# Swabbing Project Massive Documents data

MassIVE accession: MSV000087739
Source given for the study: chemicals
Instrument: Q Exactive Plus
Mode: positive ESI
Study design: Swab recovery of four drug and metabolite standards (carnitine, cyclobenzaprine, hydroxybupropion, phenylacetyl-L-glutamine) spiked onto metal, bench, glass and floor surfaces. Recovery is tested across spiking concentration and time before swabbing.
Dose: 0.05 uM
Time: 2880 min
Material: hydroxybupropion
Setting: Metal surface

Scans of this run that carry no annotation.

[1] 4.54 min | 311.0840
55.0550 = 70
67.0549 = 63
69.0341 = 44
69.0705 = 37
71.0498 = 37
79.0548 = 69
81.0704 = 85
83.0861 = 37
85.0654 = 34
91.0546 = 46
93.0704 = 65
95.0497 = 35
95.0860 = 70
97.1017 = 46
99.0444 = 39
99.0809 = 35
105.0701 = 49
107.0858 = 98
109.0650 = 38
109.1014 = 54
111.0808 = 37
119.0857 = 41
121.1015 = 34
123.0807 = 47
125.0963 = 98
127.1117 = 34
133.1013 = 36
137.0599 = 61
155.1066 = 32
167.0702 = 65
219.0805 = 32
251.1062 = 46
275.2005 = 88
279.1010 = 49
293.1751 = 37
293.2108 = 100

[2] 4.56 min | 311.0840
55.0550 = 53
67.0549 = 67
69.0341 = 46
69.0705 = 43
71.0498 = 42
79.0549 = 52
81.0705 = 92
83.0497 = 35
83.0861 = 34
91.0547 = 45
93.0704 = 83
95.0860 = 77
97.0653 = 36
99.0445 = 45
99.0807 = 35
105.0703 = 49
107.0859 = 97
109.0652 = 41
109.1016 = 59
119.0858 = 45
121.1014 = 39
123.0806 = 67
125.0963 = 96
127.1119 = 45
133.1013 = 45
137.0598 = 68
149.0961 = 37
191.0855 = 40
193.1590 = 36
211.1692 = 43
219.0805 = 35
251.1064 = 60
275.2003 = 83
279.1009 = 54
293.2105 = 100
311.0883 = 64

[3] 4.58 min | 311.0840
55.0550 = 39
67.0549 = 63
69.0341 = 45
71.0498 = 43
79.0548 = 49
81.0705 = 71
85.0654 = 32
91.0547 = 42
93.0703 = 75
95.0861 = 79
99.0445 = 44
99.0809 = 44
105.0702 = 59
107.0859 = 100
109.0652 = 47
109.1015 = 47
119.0857 = 50
121.1015 = 43
123.0807 = 56
125.0963 = 99
127.1118 = 32
133.1013 = 31
137.0598 = 73
147.1169 = 34
149.0962 = 34
151.1118 = 36
155.1067 = 34
193.1591 = 38
211.1687 = 42
219.0808 = 45
251.1066 = 60
257.1899 = 34
275.2005 = 77
279.1013 = 54
293.2108 = 97
311.0885 = 70

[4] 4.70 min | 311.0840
55.0550 = 47
67.0549 = 66
69.0341 = 39
69.0705 = 38
71.0498 = 44
79.0549 = 51
81.0704 = 81
85.0653 = 37
91.0547 = 37
93.0703 = 69
95.0495 = 50
95.0860 = 100
97.0653 = 46
99.0446 = 46
99.0809 = 39
105.0702 = 54
107.0858 = 73
109.0652 = 43
109.1015 = 47
119.0857 = 48
121.1012 = 37
123.0806 = 83
125.0963 = 79
127.1118 = 42
133.1014 = 34
137.0599 = 73
149.0960 = 34
167.1070 = 33
219.0805 = 40
251.1065 = 60
275.1645 = 33
275.2004 = 79
279.1007 = 48
293.1750 = 43
293.2110 = 100
311.0883 = 53

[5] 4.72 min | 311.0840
55.0550 = 40
67.0549 = 73
69.0341 = 33
69.0706 = 39
71.0499 = 34
79.0548 = 65
81.0704 = 87
85.0653 = 42
91.0546 = 48
93.0704 = 84
95.0496 = 39
95.0860 = 100
97.0653 = 61
99.0445 = 52
99.0810 = 35
105.0702 = 60
107.0859 = 71
109.0651 = 51
109.1015 = 51
111.0808 = 39
119.0857 = 53
121.1012 = 38
123.0806 = 99
125.0963 = 79
131.0856 = 33
133.1014 = 36
137.0599 = 76
155.1068 = 33
191.0862 = 37
219.0807 = 47
251.1065 = 53
275.2003 = 76
279.1009 = 58
293.1746 = 53
293.2107 = 82
311.0884 = 59

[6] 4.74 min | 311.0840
55.0550 = 38
67.0549 = 74
69.0341 = 49
69.0706 = 41
71.0498 = 52
79.0549 = 52
81.0704 = 97
85.0652 = 36
91.0547 = 41
93.0704 = 77
95.0495 = 50
95.0860 = 100
97.0652 = 46
99.0446 = 53
99.0808 = 52
105.0702 = 57
107.0859 = 86
109.0651 = 63
109.1015 = 51
111.0807 = 39
119.0857 = 56
123.0806 = 78
125.0962 = 84
127.1119 = 34
133.1013 = 40
137.0599 = 92
137.0961 = 34
149.0962 = 44
219.0802 = 48
251.1066 = 59
275.1638 = 41
275.2000 = 73
279.1012 = 60
293.1742 = 47
293.2102 = 82
311.0877 = 71

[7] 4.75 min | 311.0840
55.0550 = 40
67.0549 = 60
69.0706 = 44
71.0498 = 47
79.0549 = 51
81.0705 = 83
91.0547 = 43
93.0703 = 93
95.0497 = 42
95.0859 = 100
97.0652 = 49
99.0444 = 40
99.0808 = 40
105.0703 = 67
107.0858 = 78
109.0652 = 50
109.1014 = 49
119.0858 = 53
121.1013 = 43
123.0806 = 94
125.0963 = 84
127.1120 = 43
133.1013 = 41
135.0806 = 40
137.0599 = 87
149.0965 = 46
155.1067 = 38
191.0858 = 38
219.0808 = 47
251.1062 = 69
275.1643 = 45
275.2003 = 77
279.1010 = 71
293.1746 = 50
293.2111 = 72
311.0887 = 66

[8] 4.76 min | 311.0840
55.0550 = 48
67.0549 = 64
69.0341 = 46
69.0705 = 48
71.0498 = 56
79.0549 = 47
81.0705 = 100
91.0546 = 42
93.0704 = 79
95.0496 = 49
95.0859 = 80
97.0651 = 46
99.0445 = 54
105.0702 = 62
107.0860 = 97
109.0652 = 62
109.1015 = 62
119.0856 = 55
121.1014 = 40
123.0806 = 100
125.0963 = 92
133.1013 = 48
135.0807 = 40
137.0598 = 99
137.0962 = 45
149.0961 = 46
151.1118 = 39
155.1066 = 47
191.0858 = 40
219.0805 = 50
251.1061 = 61
275.1643 = 46
275.2004 = 94
279.1012 = 63
293.1745 = 60
293.2108 = 93

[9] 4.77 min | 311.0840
55.0550 = 38
67.0549 = 52
69.0340 = 40
69.0705 = 36
71.0498 = 51
79.0547 = 58
81.0704 = 100
83.0497 = 35
91.0547 = 41
93.0704 = 80
95.0494 = 41
95.0860 = 79
99.0445 = 49
99.0808 = 42
105.0702 = 54
107.0859 = 91
109.0651 = 48
109.1015 = 45
119.0857 = 52
121.1014 = 46
123.0807 = 73
125.0600 = 37
125.0963 = 79
127.1118 = 42
133.1013 = 46
137.0598 = 100
149.0960 = 37
155.1066 = 41
219.0805 = 50
251.1066 = 63
275.1634 = 47
275.1996 = 64
279.1006 = 62
293.1742 = 61
293.2103 = 88
311.0882 = 59

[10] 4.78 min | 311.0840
55.0550 = 51
67.0549 = 72
69.0342 = 40
69.0705 = 38
71.0497 = 49
79.0548 = 58
81.0704 = 88
91.0546 = 46
93.0703 = 89
95.0496 = 51
95.0860 = 100
97.0652 = 45
99.0445 = 49
99.0808 = 40
105.0702 = 74
107.0859 = 85
109.0650 = 53
109.1015 = 54
119.0858 = 51
121.1012 = 41
123.0807 = 68
125.0599 = 38
125.0962 = 82
127.1119 = 66
133.1013 = 50
135.0804 = 40
137.0598 = 74
149.0963 = 45
151.1118 = 39
155.1066 = 53
251.1069 = 54
275.2002 = 78
279.1012 = 68
293.1747 = 66
293.2108 = 93
311.0885 = 56

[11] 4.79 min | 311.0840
55.0550 = 52
67.0549 = 66
69.0341 = 43
69.0705 = 44
71.0498 = 42
79.0548 = 46
81.0704 = 79
91.0545 = 40
93.0703 = 77
95.0495 = 43
95.0859 = 100
97.0652 = 45
99.0443 = 45
99.0810 = 46
105.0703 = 53
107.0858 = 86
109.0652 = 47
109.1015 = 52
119.0858 = 59
121.1013 = 41
123.0807 = 60
125.0597 = 34
125.0961 = 77
127.1118 = 49
131.0858 = 37
133.1012 = 41
137.0598 = 61
145.1010 = 36
149.0959 = 42
155.1063 = 45
251.1063 = 48
275.2003 = 86
279.1005 = 52
293.1746 = 53
293.2106 = 95
311.0885 = 52

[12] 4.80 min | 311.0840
55.0550 = 49
67.0549 = 76
69.0341 = 46
69.0705 = 38
71.0497 = 48
79.0547 = 52
81.0704 = 99
85.0653 = 39
91.0546 = 48
93.0702 = 82
95.0495 = 45
95.0860 = 100
97.0652 = 45
99.0445 = 67
99.0808 = 37
105.0703 = 65
107.0858 = 92
109.0650 = 46
109.1015 = 57
111.0807 = 38
119.0858 = 54
121.1013 = 42
123.0807 = 70
125.0962 = 90
127.1119 = 49
133.1012 = 53
137.0598 = 67
149.0959 = 41
155.1070 = 36
219.0805 = 41
251.1063 = 44
275.2005 = 96
279.1012 = 38
293.1747 = 49
293.2107 = 88
311.0886 = 46

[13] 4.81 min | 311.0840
55.0550 = 50
67.0549 = 54
69.0341 = 38
69.0705 = 37
71.0497 = 43
79.0548 = 47
81.0705 = 92
91.0547 = 41
93.0704 = 64
95.0496 = 45
95.0860 = 83
97.0652 = 37
99.0446 = 53
105.0703 = 59
107.0859 = 86
109.0651 = 46
109.1015 = 46
119.0857 = 51
121.1014 = 40
123.0807 = 95
125.0963 = 86
127.1120 = 56
131.0856 = 39
133.1012 = 42
137.0598 = 68
149.0963 = 44
155.1071 = 54
165.1276 = 44
189.1277 = 35
219.0804 = 38
251.1068 = 45
275.2005 = 93
279.1011 = 50
293.1747 = 49
293.2108 = 100
311.0875 = 42

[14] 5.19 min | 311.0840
55.0550 = 67
57.0706 = 42
67.0549 = 73
69.0342 = 44
69.0706 = 49
71.0498 = 57
79.0549 = 58
81.0704 = 88
85.0654 = 40
91.0546 = 53
93.0703 = 76
95.0496 = 45
95.0860 = 100
97.0652 = 41
99.0445 = 75
99.0809 = 44
105.0703 = 72
107.0858 = 62
109.0651 = 33
109.1015 = 54
119.0858 = 53
121.1012 = 42
123.0806 = 76
125.0963 = 82
127.1125 = 39
133.1012 = 43
135.0805 = 36
137.0602 = 33
149.0961 = 38
155.1066 = 34
193.1593 = 35
275.1649 = 40
275.2004 = 87
293.1747 = 45
293.2104 = 97
311.0874 = 36

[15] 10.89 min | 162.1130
52.0190 = 4
59.0254 = 4
67.0299 = 5
74.9146 = 4
80.0374 = 80
81.0452 = 29
92.9676 = 4
93.0453 = 8
96.0384 = 5
120.0562 = 17
121.0639 = 100
121.0762 = 41
122.0594 = 9
122.0672 = 7
122.0841 = 5
134.0595 = 5
135.0669 = 6
135.0919 = 11
139.0744 = 8
145.0765 = 7

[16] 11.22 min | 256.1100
72.9931 = 37
95.0606 = 38
110.0714 = 64
135.0670 = 50
149.0825 = 45
173.0818 = 49
175.0982 = 60
188.0928 = 37
214.1087 = 60
215.0740 = 44
215.1040 = 100
216.1111 = 54
239.1041 = 62

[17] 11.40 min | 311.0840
59.0613 = 39
59.9851 = 33
81.0706 = 44
85.0765 = 67
110.0715 = 100
124.0879 = 37
136.0863 = 45
149.0822 = 51
151.0974 = 42
163.0978 = 49
181.9537 = 42
187.0988 = 36
202.1083 = 59
228.1248 = 68
229.1205 = 64
243.1345 = 42
268.1307 = 78
269.1521 = 76
270.1470 = 87
302.1212 = 41

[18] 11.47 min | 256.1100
89.9719 = 32
109.0769 = 44
110.0715 = 43
134.1306 = 31
137.0825 = 39
149.0820 = 42
153.9030 = 27
161.0822 = 43
173.0829 = 41
176.0945 = 34
214.1094 = 65
215.1041 = 100
216.1122 = 45
229.1213 = 38
239.1050 = 38
